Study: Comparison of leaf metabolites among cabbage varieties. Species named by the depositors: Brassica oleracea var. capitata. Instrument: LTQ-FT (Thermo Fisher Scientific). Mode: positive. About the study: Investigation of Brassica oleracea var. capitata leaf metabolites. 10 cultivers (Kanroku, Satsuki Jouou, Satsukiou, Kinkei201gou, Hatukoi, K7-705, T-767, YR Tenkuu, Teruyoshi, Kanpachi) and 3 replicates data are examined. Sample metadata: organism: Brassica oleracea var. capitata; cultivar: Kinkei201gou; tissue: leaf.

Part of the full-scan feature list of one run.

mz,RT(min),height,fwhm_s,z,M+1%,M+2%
309.997,45.35,2.4e4,73,-,-,-
1021.767,45.35,1.2e4,46,-,-,-
684.468,45.35,1.1e4,24,-,-,-
998.772,45.35,8.5e3,13,-,-,-
540.593,45.35,7.4e3,24,-,-,-
712.500,45.38,2.5e4,58,-,-,-
327.271,45.38,1.9e4,20,-,-,-
1124.722,45.38,1.9e4,129,-,-,-
655.397,45.38,1.4e4,52,-,-,-
1142.661,45.38,1.3e4,48,-,-,-
378.018,45.38,1.2e4,19,-,-,-
871.575,45.38,1.0e4,41,-,-,-
597.488,45.41,4.1e4,365,-,-,-
308.000,45.41,2.7e4,9,-,-,-
710.471,45.41,1.2e4,17,-,-,-
1101.781,45.45,7.7e3,11,-,-,-
353.724,45.45,7.4e3,13,-,-,-
469.354,45.48,3.6e4,39,-,-,-
495.114,45.48,2.3e4,118,-,-,-
1123.718,45.51,3.2e4,11,-,-,-
382.029,45.51,2.8e4,17,-,-,-
266.232,45.51,2.7e4,26,-,-,-
376.021,45.51,1.9e4,34,-,-,-
540.928,45.51,7.7e3,79,-,-,-
724.464,45.51,7.4e3,13,-,-,-
724.509,45.54,9.4e3,38,-,-,-
380.038,45.57,2.5e4,23,-,-,-
610.259,45.57,1.5e4,120,-,-,-
709.467,45.60,1.5e4,19,-,-,-
1102.617,45.60,8.3e3,13,-,-,-
235.165,45.60,8.0e3,64,-,-,-
711.464,45.64,8.6e3,50,-,-,-
223.496,45.67,1.1e4,15,-,-,-
710.501,45.67,1.0e4,25,-,-,-
726.326,45.67,8.8e3,80,-,-,-
327.271,45.70,1.9e4,13,-,-,-
818.915,45.70,1.2e4,32,-,-,-
710.471,45.70,1.0e4,36,-,-,-
1101.633,45.73,1.7e4,34,-,-,-
825.547,45.73,1.3e4,100,-,-,-
